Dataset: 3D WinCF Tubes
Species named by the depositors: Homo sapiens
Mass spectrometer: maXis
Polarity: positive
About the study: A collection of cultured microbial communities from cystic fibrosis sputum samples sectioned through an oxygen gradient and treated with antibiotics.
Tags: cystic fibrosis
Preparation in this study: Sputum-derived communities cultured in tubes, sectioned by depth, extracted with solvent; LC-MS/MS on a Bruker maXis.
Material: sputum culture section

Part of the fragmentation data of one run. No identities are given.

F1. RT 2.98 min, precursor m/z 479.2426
60.056(16%)
86.090(14%)
87.056(13%)
110.071(26%)
115.860(14%)
116.066(66%)
133.080(14%)
155.082(14%)
167.126(13%)
171.069(18%)
173.089(23%)
177.049(20%)
181.096(12%)
197.161(12%)
208.093(13%)
221.127(12%)
227.129(14%)
251.113(59%)
268.128(23%)
269.142(15%)
285.160(13%)
286.135(100%)
287.141(14%)
288.145(26%)
289.137(13%)
290.121(29%)
308.132(31%)
320.148(13%)
325.150(20%)
353.219(36%)
363.712(13%)
383.192(73%)
392.241(14%)
438.230(19%)
461.219(14%)
472.267(13%)

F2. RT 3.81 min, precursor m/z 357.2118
85.075(15%)
93.066(17%)
99.043(33%)
102.093(14%)
118.068(17%)
119.007(17%)
123.113(37%)
125.106(14%)
127.074(14%)
143.096(14%)
145.047(18%)
156.098(15%)
159.061(39%)
176.107(16%)
191.078(13%)
200.152(17%)
202.064(15%)
202.105(78%)
205.936(16%)
216.117(100%)
217.125(34%)
228.123(22%)
244.144(13%)
245.143(13%)
245.181(15%)
250.150(31%)
256.190(14%)
261.162(13%)
284.184(21%)
285.185(13%)
290.144(13%)
303.268(15%)
305.099(14%)
314.144(15%)
314.169(15%)
324.220(18%)

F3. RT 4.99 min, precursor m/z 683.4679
156.981(10%)
234.036(7%)
314.232(7%)
324.997(6%)
332.080(7%)
341.000(6%)
343.059(7%)
348.055(7%)
351.206(9%)
353.225(100%)
354.232(21%)
371.192(9%)
375.216(7%)
387.213(9%)
391.190(9%)
397.189(7%)
398.180(8%)
426.145(9%)
430.151(8%)
442.931(6%)
449.098(6%)
450.920(10%)
458.091(9%)
467.172(7%)
471.842(6%)
521.240(8%)
525.137(10%)
538.269(6%)
541.665(7%)
544.184(7%)
544.964(6%)
611.196(7%)
621.110(8%)
626.298(7%)
645.052(6%)
681.247(6%)

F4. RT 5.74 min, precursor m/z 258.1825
82.060(8%)
84.949(7%)
97.983(8%)
105.034(6%)
130.059(7%)
130.997(7%)
131.070(6%)
132.085(6%)
133.044(8%)
147.112(7%)
155.937(6%)
156.977(12%)
158.062(8%)
159.065(100%)
160.065(32%)
160.105(7%)
161.030(9%)
166.089(7%)
168.077(17%)
171.063(10%)
172.072(59%)
173.080(16%)
174.079(8%)
174.988(5%)
183.065(6%)
184.070(20%)
185.085(7%)
186.091(17%)
187.087(6%)
198.085(8%)
202.126(8%)
205.070(7%)
213.915(6%)
214.069(6%)
256.178(7%)
258.182(90%)

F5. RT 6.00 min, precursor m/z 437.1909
90.864(10%)
95.085(14%)
97.989(11%)
109.024(16%)
110.064(15%)
119.092(11%)
123.115(10%)
146.165(10%)
159.088(12%)
171.815(9%)
177.018(10%)
177.055(10%)
184.070(11%)
184.129(16%)
202.120(10%)
219.071(13%)
220.073(14%)
246.890(11%)
256.932(10%)
258.918(12%)
260.077(13%)
262.017(10%)
276.909(11%)
277.025(9%)
279.030(9%)
286.926(9%)
303.112(14%)
308.972(11%)
309.157(11%)
309.199(10%)
331.205(10%)
336.176(12%)
356.165(16%)
434.168(10%)
434.342(11%)
437.192(100%)

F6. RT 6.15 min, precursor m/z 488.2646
85.024(24%)
91.048(11%)
92.058(12%)
107.084(14%)
108.096(18%)
109.087(17%)
111.039(18%)
116.982(13%)
119.082(100%)
129.053(18%)
131.086(16%)
135.077(17%)
143.002(14%)
143.120(21%)
145.993(11%)
149.985(11%)
175.117(10%)
184.062(21%)
189.004(10%)
191.114(18%)
202.108(16%)
209.050(10%)
233.043(12%)
245.048(12%)
252.058(10%)
257.035(18%)
259.053(10%)
269.063(18%)
274.085(16%)
279.254(12%)
281.137(11%)
317.873(14%)
370.320(13%)
415.233(12%)
438.034(12%)
480.249(16%)

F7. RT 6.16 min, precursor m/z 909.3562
68.084(7%)
184.068(9%)
196.012(7%)
252.766(6%)
286.940(9%)
288.917(6%)
318.199(8%)
399.226(5%)
417.336(5%)
435.961(5%)
437.192(100%)
438.195(27%)
439.198(13%)
440.217(5%)
453.168(11%)
454.165(5%)
466.156(8%)
491.140(33%)
491.220(6%)
492.138(13%)
493.328(6%)
494.300(6%)
495.145(25%)
496.156(7%)
496.237(7%)
496.330(6%)
498.157(5%)
498.224(7%)
499.163(22%)
545.346(8%)
630.546(6%)
654.114(6%)
665.157(8%)
769.160(7%)
791.024(6%)
832.285(7%)

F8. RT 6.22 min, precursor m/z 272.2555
88.070(12%)
92.033(12%)
99.033(12%)
99.053(11%)
102.963(11%)
111.024(13%)
115.054(18%)
123.102(14%)
132.085(14%)
148.070(14%)
149.081(15%)
159.065(100%)
160.066(23%)
160.811(12%)
161.081(14%)
162.053(15%)
168.077(19%)
169.069(13%)
170.860(12%)
172.071(89%)
172.105(13%)
173.079(27%)
183.064(12%)
184.073(84%)
184.107(18%)
185.078(26%)
185.121(14%)
186.089(25%)
198.086(12%)
200.111(14%)
202.109(12%)
211.066(12%)
226.253(16%)
239.137(13%)
265.935(19%)
270.179(14%)

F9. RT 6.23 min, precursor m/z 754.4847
86.087(4%)
96.919(4%)
135.074(5%)
166.115(6%)
173.073(5%)
184.070(19%)
284.185(4%)
310.845(5%)
320.195(4%)
341.155(4%)
405.165(4%)
416.252(5%)
430.144(5%)
437.123(6%)
437.191(100%)
437.256(5%)
438.195(38%)
438.275(4%)
439.199(12%)
440.200(4%)
440.872(4%)
441.197(4%)
441.268(4%)
453.165(5%)
455.161(4%)
471.325(5%)
481.369(4%)
493.160(4%)
529.054(6%)
540.177(4%)
584.947(6%)
607.958(5%)
633.278(4%)
644.801(5%)
662.206(4%)
672.085(6%)

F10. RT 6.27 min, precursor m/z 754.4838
80.942(13%)
94.889(14%)
134.998(15%)
146.972(14%)
152.005(12%)
157.019(10%)
161.028(11%)
163.055(10%)
184.070(27%)
189.085(13%)
195.142(13%)
207.074(11%)
231.105(11%)
307.050(14%)
318.298(14%)
332.991(10%)
343.344(10%)
346.130(10%)
358.198(10%)
376.242(10%)
396.181(11%)
401.246(10%)
437.192(100%)
438.195(26%)
453.176(14%)
489.023(10%)
511.268(13%)
525.206(10%)
544.956(10%)
578.144(10%)
603.262(10%)
614.717(10%)
620.328(13%)
653.061(10%)
661.250(11%)
735.378(12%)

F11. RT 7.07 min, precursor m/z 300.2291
50.947(6%)
85.049(9%)
95.083(10%)
100.110(9%)
117.057(11%)
120.076(7%)
130.061(12%)
133.076(7%)
140.978(7%)
154.938(10%)
159.016(8%)
159.064(88%)
159.093(7%)
160.066(20%)
161.078(9%)
172.070(21%)
173.077(16%)
174.087(7%)
180.111(10%)
184.073(10%)
184.092(7%)
185.077(13%)
185.104(8%)
186.085(9%)
188.105(7%)
188.861(7%)
198.096(8%)
199.096(7%)
200.100(8%)
232.100(10%)
252.074(7%)
258.090(9%)
273.970(10%)
274.184(12%)
298.215(11%)
300.228(100%)

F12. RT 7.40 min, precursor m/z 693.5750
77.106(11%)
84.985(11%)
89.054(12%)
104.105(14%)
135.000(12%)
135.115(14%)
155.010(12%)
177.127(13%)
184.072(12%)
226.133(11%)
226.947(14%)
231.220(13%)
262.066(11%)
280.261(14%)
288.754(12%)
301.143(20%)
351.793(12%)
352.278(64%)
352.317(14%)
353.295(22%)
354.279(12%)
355.369(14%)
359.663(15%)
362.345(11%)
364.278(100%)
364.323(14%)
365.287(49%)
366.280(12%)
437.348(13%)
465.173(11%)
486.968(13%)
549.499(24%)
550.484(25%)
551.514(12%)
566.323(14%)
677.430(11%)

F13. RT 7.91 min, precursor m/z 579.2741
110.090(9%)
119.083(11%)
121.065(9%)
123.112(13%)
133.060(13%)
140.066(11%)
146.168(9%)
160.111(8%)
176.062(9%)
179.098(8%)
184.074(8%)
184.170(9%)
185.069(10%)
217.104(11%)
229.154(12%)
231.162(9%)
235.111(8%)
265.080(9%)
279.154(11%)
280.987(9%)
305.269(9%)
322.311(10%)
337.216(8%)
337.274(8%)
341.225(9%)
343.163(8%)
343.222(9%)
427.189(9%)
437.298(10%)
439.408(19%)
445.189(9%)
446.218(8%)
560.302(10%)
561.261(14%)
576.468(9%)
579.274(100%)

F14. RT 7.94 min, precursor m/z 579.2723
81.062(15%)
83.081(13%)
97.096(14%)
107.088(12%)
112.082(11%)
119.083(25%)
120.087(11%)
121.098(13%)
130.057(15%)
134.997(12%)
157.029(13%)
158.828(11%)
179.098(11%)
184.064(13%)
213.116(10%)
217.090(12%)
245.231(14%)
266.253(11%)
274.134(14%)
281.113(11%)
320.202(10%)
333.237(12%)
341.305(10%)
363.015(10%)
369.329(11%)
408.380(11%)
427.192(11%)
439.413(11%)
445.219(11%)
561.270(19%)
576.412(19%)
576.519(14%)
577.234(12%)
577.441(11%)
577.544(13%)
579.272(100%)

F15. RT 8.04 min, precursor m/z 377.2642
101.039(27%)
104.057(19%)
113.120(19%)
121.098(12%)
125.126(31%)
134.091(15%)
141.957(20%)
159.083(22%)
163.105(14%)
178.091(23%)
180.119(17%)
182.080(100%)
195.096(40%)
196.090(14%)
202.109(18%)
247.962(21%)
280.118(20%)
316.015(15%)
333.288(11%)
343.218(17%)
348.260(17%)
361.161(14%)
361.358(14%)
377.268(23%)

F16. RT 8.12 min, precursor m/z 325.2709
83.083(10%)
93.066(8%)
94.062(11%)
107.082(16%)
112.051(9%)
121.098(14%)
124.105(12%)
141.068(8%)
142.021(8%)
143.174(8%)
144.080(8%)
191.018(8%)
195.083(13%)
196.101(10%)
198.855(8%)
208.072(9%)
209.070(11%)
222.051(8%)
223.091(14%)
224.070(11%)
224.108(8%)
225.075(13%)
233.292(12%)
234.046(10%)
234.083(8%)
235.082(11%)
236.084(9%)
238.074(10%)
251.080(54%)
251.123(16%)
252.087(100%)
253.091(19%)
280.125(7%)
287.233(8%)
308.149(18%)
309.151(15%)

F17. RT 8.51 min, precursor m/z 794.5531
86.094(12%)
111.112(12%)
120.133(13%)
125.088(12%)
127.142(12%)
169.092(12%)
184.071(100%)
185.069(18%)
186.080(21%)
201.073(11%)
259.202(15%)
269.203(11%)
277.212(17%)
295.232(22%)
309.115(16%)
341.299(16%)
425.317(11%)
462.305(13%)
476.370(13%)
495.403(46%)
535.435(22%)
537.449(16%)
578.651(12%)
600.508(12%)
605.546(22%)
606.556(16%)
613.480(15%)
617.508(58%)
618.527(13%)
619.518(17%)
627.530(15%)
635.522(20%)
635.601(12%)
658.435(16%)
676.455(12%)
737.473(13%)

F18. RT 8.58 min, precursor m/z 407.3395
81.062(2%)
96.076(3%)
98.977(2%)
105.069(3%)
108.086(3%)
124.998(2%)
135.115(2%)
142.986(2%)
153.879(2%)
182.080(13%)
182.115(2%)
183.084(4%)
184.071(7%)
184.113(3%)
185.070(3%)
191.177(2%)
195.090(5%)
196.086(2%)
209.104(2%)
217.183(3%)
237.139(2%)
251.178(2%)
264.266(3%)
265.266(2%)
319.192(2%)
320.191(2%)
321.234(3%)
330.818(3%)
338.809(2%)
363.450(2%)
370.254(3%)
379.279(2%)
389.125(2%)
404.317(2%)
405.317(2%)
407.340(100%)

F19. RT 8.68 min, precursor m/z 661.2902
79.061(5%)
95.086(6%)
123.112(8%)
128.083(7%)
132.048(6%)
184.070(10%)
184.110(6%)
252.269(5%)
253.082(6%)
253.275(5%)
264.036(6%)
264.258(7%)
282.281(8%)
284.268(6%)
313.271(11%)
361.664(7%)
391.165(8%)
439.191(7%)
450.727(5%)
495.270(8%)
499.257(5%)
506.470(6%)
521.368(8%)
521.447(7%)
523.464(9%)
524.450(6%)
599.410(6%)
607.388(5%)
658.018(6%)
658.485(8%)
658.916(5%)
659.286(100%)
659.385(7%)
659.453(5%)
659.499(5%)
659.635(6%)

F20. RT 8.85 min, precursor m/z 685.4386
83.918(10%)
84.002(8%)
89.059(12%)
90.002(9%)
93.064(12%)
97.098(11%)
124.997(8%)
133.156(9%)
137.128(9%)
162.091(9%)
163.146(8%)
172.094(8%)
180.140(9%)
184.071(100%)
184.110(9%)
282.896(9%)
310.263(8%)
333.194(8%)
359.147(8%)
360.259(8%)
371.221(11%)
397.356(11%)
400.286(10%)
541.281(9%)
547.464(14%)
549.500(9%)
553.331(8%)
564.535(10%)
565.476(8%)
576.504(15%)
577.517(8%)
590.218(9%)
605.575(8%)
609.405(8%)
649.500(9%)
651.974(10%)

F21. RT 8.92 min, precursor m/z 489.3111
115.080(13%)
157.075(14%)
176.046(11%)
182.077(9%)
184.072(12%)
188.023(12%)
201.046(18%)
229.973(8%)
234.076(9%)
239.145(11%)
264.274(11%)
267.080(11%)
283.247(12%)
289.162(9%)
294.310(7%)
304.186(9%)
309.836(8%)
330.120(8%)
339.347(16%)
344.224(7%)
348.267(14%)
363.174(6%)
372.008(7%)
388.329(8%)
390.294(10%)
413.163(8%)
423.330(8%)
429.282(14%)
442.308(9%)
447.268(7%)
471.220(10%)
472.451(8%)
487.235(9%)
487.349(10%)
487.401(11%)
489.310(100%)

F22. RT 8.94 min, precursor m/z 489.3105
146.055(3%)
152.084(2%)
182.147(2%)
185.077(3%)
189.159(2%)
192.063(4%)
199.051(3%)
205.090(2%)
217.872(3%)
221.139(2%)
238.126(2%)
258.116(3%)
273.707(3%)
307.106(3%)
308.284(4%)
321.320(3%)
326.202(4%)
328.140(2%)
342.313(3%)
348.423(3%)
356.273(5%)
363.162(3%)
373.890(3%)
377.288(3%)
395.164(3%)
399.205(2%)
423.318(3%)
442.998(3%)
443.316(2%)
471.277(3%)
473.325(4%)
475.451(4%)
476.049(4%)
487.250(3%)
487.328(4%)
489.311(100%)

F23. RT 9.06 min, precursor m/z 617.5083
107.080(8%)
120.967(8%)
140.141(8%)
141.081(8%)
167.980(12%)
177.090(11%)
185.088(12%)
188.146(8%)
199.023(8%)
217.098(7%)
229.120(11%)
233.070(14%)
260.157(7%)
264.262(12%)
286.138(8%)
291.215(8%)
305.241(10%)
335.130(7%)
335.178(11%)
336.132(8%)
337.175(8%)
340.289(10%)
341.291(8%)
349.158(8%)
360.338(7%)
457.759(7%)
532.539(8%)
563.402(9%)
577.398(7%)
602.578(8%)
614.447(9%)
615.447(7%)
615.489(12%)
615.562(10%)
615.597(9%)
617.507(100%)

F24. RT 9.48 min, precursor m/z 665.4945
45.920(12%)
95.080(13%)
111.114(9%)
137.132(9%)
144.072(9%)
165.132(10%)
206.082(9%)
219.110(11%)
230.087(11%)
233.192(10%)
252.273(10%)
264.265(30%)
266.286(12%)
268.256(9%)
272.186(10%)
281.090(12%)
286.307(10%)
299.257(13%)
300.261(9%)
315.298(12%)
328.991(11%)
353.233(11%)
383.324(10%)
409.260(16%)
440.242(10%)
495.257(20%)
495.325(13%)
523.469(100%)
524.475(19%)
565.405(9%)
574.470(9%)
649.515(9%)
651.015(9%)
663.450(14%)
663.485(10%)
665.492(63%)

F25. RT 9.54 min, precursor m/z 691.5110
62.973(14%)
81.064(18%)
107.082(12%)
124.114(20%)
175.112(13%)
184.070(100%)
207.211(14%)
210.129(14%)
239.230(12%)
256.216(14%)
257.254(13%)
267.269(12%)
280.258(21%)
310.302(14%)
311.269(14%)
317.214(15%)
327.327(12%)
339.278(14%)
339.699(13%)
341.291(12%)
353.231(49%)
354.224(14%)
393.234(29%)
409.252(13%)
419.251(13%)
505.339(14%)
521.498(12%)
547.470(12%)
549.480(30%)
550.496(21%)
551.318(13%)
551.505(41%)
630.596(14%)
688.510(13%)
689.495(12%)
691.508(98%)

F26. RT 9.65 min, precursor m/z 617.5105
86.090(7%)
102.979(6%)
125.024(6%)
163.108(6%)
165.110(7%)
166.092(7%)
184.070(5%)
207.996(6%)
213.113(7%)
217.870(5%)
229.145(7%)
239.155(5%)
247.231(6%)
248.129(6%)
264.275(7%)
267.263(5%)
329.246(8%)
333.209(7%)
338.342(5%)
364.342(5%)
377.173(6%)
384.173(6%)
398.475(5%)
411.376(5%)
413.135(5%)
487.367(5%)
507.397(6%)
531.403(6%)
554.556(5%)
571.720(5%)
576.402(6%)
603.546(6%)
614.816(6%)
615.462(17%)
615.576(7%)
617.510(100%)

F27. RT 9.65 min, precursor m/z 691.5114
139.110(5%)
171.100(9%)
184.068(40%)
185.084(5%)
207.097(6%)
211.095(5%)
211.217(5%)
227.131(5%)
229.127(6%)
233.192(5%)
237.219(5%)
259.114(5%)
264.277(6%)
266.253(7%)
308.232(6%)
339.285(5%)
350.170(6%)
356.068(5%)
409.257(5%)
437.208(5%)
473.412(5%)
483.375(6%)
505.331(6%)
547.468(5%)
549.490(28%)
549.574(5%)
550.487(7%)
551.503(7%)
588.434(6%)
637.117(5%)
688.366(5%)
688.464(9%)
688.612(5%)
688.694(6%)
689.502(21%)
691.511(100%)

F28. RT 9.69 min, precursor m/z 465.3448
118.083(12%)
133.080(12%)
133.967(12%)
147.047(11%)
158.996(13%)
181.075(13%)
184.983(14%)
206.193(12%)
223.076(11%)
235.205(12%)
266.276(21%)
294.123(12%)
308.330(14%)
311.171(12%)
316.092(11%)
324.291(12%)
325.290(12%)
326.305(15%)
336.366(12%)
361.256(11%)
365.762(13%)
376.138(15%)
377.290(100%)
378.293(52%)
378.343(13%)
379.302(12%)
380.298(12%)
394.352(13%)
404.173(11%)
405.287(52%)
406.287(18%)
420.252(11%)
423.299(33%)
425.370(12%)
442.317(11%)
463.421(11%)

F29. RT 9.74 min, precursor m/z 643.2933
95.077(8%)
110.069(7%)
123.053(8%)
125.079(8%)
133.087(9%)
149.098(8%)
158.070(7%)
193.111(8%)
237.201(7%)
245.184(7%)
254.276(7%)
255.161(7%)
264.267(9%)
272.208(8%)
282.278(7%)
284.262(7%)
293.210(7%)
325.240(8%)
336.181(7%)
348.257(8%)
351.205(7%)
379.210(7%)
381.276(7%)
385.296(9%)
398.066(7%)
411.694(8%)
510.193(9%)
513.536(8%)
525.425(7%)
536.584(7%)
547.018(8%)
567.307(7%)
589.480(7%)
599.460(7%)
620.562(8%)
643.292(100%)

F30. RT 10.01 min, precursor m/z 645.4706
56.020(20%)
95.081(27%)
129.057(20%)
133.094(18%)
144.071(22%)
156.977(17%)
177.114(21%)
207.120(16%)
211.243(21%)
213.145(18%)
246.194(17%)
252.267(18%)
261.220(17%)
264.271(30%)
277.098(22%)
280.188(19%)
287.068(23%)
295.126(17%)
306.246(23%)
309.256(20%)
313.276(18%)
327.259(17%)
328.253(22%)
336.133(18%)
369.254(16%)
389.243(17%)
433.316(18%)
437.182(20%)
463.268(17%)
549.607(20%)
567.189(19%)
630.615(18%)
641.409(16%)
643.475(19%)
643.537(29%)
645.480(100%)

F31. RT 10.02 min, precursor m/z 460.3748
98.979(10%)
105.067(12%)
124.997(17%)
133.101(13%)
135.072(9%)
142.163(9%)
154.074(8%)
161.131(13%)
184.086(10%)
212.243(10%)
283.127(9%)
283.160(9%)
299.104(7%)
314.793(5%)
322.197(8%)
329.171(9%)
342.357(9%)
394.347(15%)
398.288(7%)
403.347(9%)
405.354(10%)
406.339(9%)
414.219(5%)
414.267(8%)
418.330(45%)
418.506(8%)
419.198(8%)
419.332(14%)
424.322(6%)
429.414(8%)
440.325(10%)
455.827(6%)
457.347(6%)
457.441(7%)
458.352(16%)
460.377(100%)

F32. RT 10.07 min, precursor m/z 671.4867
91.048(14%)
95.083(15%)
148.121(11%)
164.007(10%)
175.143(11%)
177.089(14%)
178.090(12%)
183.121(13%)
213.119(14%)
220.141(10%)
232.064(10%)
259.226(13%)
267.072(10%)
283.263(10%)
311.259(12%)
331.198(11%)
336.239(10%)
337.273(11%)
339.286(13%)
340.305(11%)
352.145(10%)
359.027(10%)
373.234(10%)
375.255(10%)
401.820(9%)
460.282(11%)
468.374(9%)
509.401(10%)
567.152(11%)
577.519(10%)
602.458(10%)
631.445(11%)
651.468(9%)
669.466(15%)
669.608(13%)
671.483(100%)

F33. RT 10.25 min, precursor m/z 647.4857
99.102(10%)
104.103(13%)
149.127(12%)
161.123(10%)
164.003(11%)
173.131(10%)
184.070(16%)
203.122(9%)
221.145(11%)
227.127(10%)
233.140(11%)
235.093(13%)
242.174(13%)
252.141(15%)
264.267(12%)
267.273(11%)
282.281(12%)
308.204(9%)
335.215(20%)
346.893(10%)
361.256(13%)
362.304(10%)
371.273(12%)
383.367(9%)
390.382(10%)
392.257(11%)
393.258(12%)
395.398(12%)
505.406(10%)
521.286(12%)
597.505(9%)
608.469(10%)
644.423(11%)
644.472(20%)
645.476(13%)
647.486(100%)

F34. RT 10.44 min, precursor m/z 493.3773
97.094(9%)
105.067(10%)
125.001(8%)
147.109(7%)
148.114(6%)
189.162(8%)
195.086(8%)
209.098(6%)
233.085(6%)
256.187(7%)
294.310(7%)
309.104(7%)
310.123(7%)
340.318(7%)
344.320(8%)
348.327(7%)
359.851(7%)
365.162(9%)
366.166(8%)
388.114(6%)
405.325(100%)
406.325(43%)
406.374(9%)
407.325(12%)
408.814(8%)
433.320(66%)
433.394(8%)
434.040(8%)
434.322(24%)
435.329(13%)
439.287(7%)
451.327(53%)
453.385(9%)
454.323(15%)
455.323(10%)
493.375(13%)

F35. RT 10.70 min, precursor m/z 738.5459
86.092(8%)
120.961(9%)
144.072(5%)
159.115(6%)
164.004(12%)
169.190(11%)
175.124(6%)
184.070(49%)
184.098(13%)
185.071(9%)
203.178(5%)
233.024(6%)
310.237(5%)
313.268(12%)
328.788(7%)
403.309(5%)
441.226(6%)
465.352(6%)
484.307(5%)
532.551(7%)
562.518(6%)
563.481(5%)
576.517(5%)
577.515(7%)
587.519(6%)
598.756(6%)
599.497(20%)
600.499(9%)
602.454(6%)
618.525(5%)
697.478(5%)
734.551(7%)
735.440(11%)
735.588(6%)
736.441(8%)
738.544(100%)

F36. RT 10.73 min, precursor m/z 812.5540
87.038(44%)
117.089(11%)
149.105(11%)
166.130(13%)
184.069(100%)
200.121(35%)
200.164(11%)
203.125(25%)
229.138(11%)
233.171(23%)
256.187(11%)
261.168(11%)
264.279(12%)
277.184(11%)
287.188(17%)
287.691(12%)
298.719(13%)
313.729(14%)
316.209(11%)
319.209(15%)
371.763(11%)
372.369(11%)
392.324(13%)
544.537(13%)
589.478(12%)
625.509(14%)
634.606(14%)
643.524(11%)
675.625(14%)
690.515(11%)
725.558(19%)
796.683(12%)
808.582(25%)
809.593(43%)
810.521(14%)
810.607(25%)

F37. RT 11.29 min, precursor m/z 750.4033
101.067(5%)
135.115(5%)
144.086(6%)
184.069(11%)
193.160(8%)
203.127(5%)
233.176(5%)
277.203(6%)
289.121(5%)
336.328(5%)
339.196(6%)
354.980(6%)
389.281(5%)
398.303(5%)
436.337(5%)
440.174(5%)
440.378(5%)
441.375(6%)
463.317(8%)
489.303(5%)
609.567(5%)
614.000(5%)
622.542(5%)
664.231(6%)
693.379(6%)
709.377(100%)
709.465(7%)
710.382(56%)
710.464(5%)
711.377(36%)
711.480(11%)
712.388(11%)
727.553(5%)
747.492(6%)
748.493(7%)
748.531(5%)

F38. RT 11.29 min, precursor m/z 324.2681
99.011(7%)
99.027(4%)
100.020(8%)
101.063(6%)
104.006(8%)
112.017(46%)
113.022(6%)
115.960(6%)
126.028(6%)
131.083(6%)
142.062(6%)
144.088(4%)
183.105(4%)
202.055(5%)
224.140(4%)
232.969(9%)
235.086(4%)
252.190(9%)
255.169(6%)
276.119(6%)
283.153(6%)
290.289(6%)
322.257(6%)
324.270(100%)

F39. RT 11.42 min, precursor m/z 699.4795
88.008(8%)
104.100(6%)
119.085(9%)
124.993(7%)
147.005(5%)
164.006(6%)
180.005(7%)
184.071(100%)
225.113(6%)
278.185(7%)
293.214(6%)
299.294(6%)
301.109(10%)
317.973(5%)
328.358(5%)
380.214(5%)
421.261(7%)
444.382(6%)
459.797(8%)
478.309(5%)
523.546(7%)
524.470(5%)
549.417(5%)
561.523(7%)
571.364(7%)
587.548(7%)
629.476(12%)
630.470(7%)
632.503(5%)
637.238(6%)
657.561(7%)
680.529(7%)
683.598(6%)
686.610(5%)
696.590(7%)
697.493(10%)

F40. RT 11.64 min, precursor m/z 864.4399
89.059(9%)
119.081(24%)
119.100(11%)
120.880(7%)
133.057(8%)
177.114(9%)
249.062(9%)
277.165(8%)
282.091(8%)
282.154(8%)
284.990(10%)
365.128(9%)
384.968(7%)
396.197(8%)
404.210(10%)
414.219(7%)
427.140(9%)
427.255(8%)
428.291(11%)
429.246(19%)
430.259(18%)
455.242(8%)
512.807(10%)
557.314(9%)
576.305(12%)
626.439(9%)
645.564(10%)
719.002(8%)
781.559(13%)
800.040(8%)
801.958(8%)
809.590(9%)
843.469(8%)
859.644(7%)
862.590(8%)
864.440(100%)
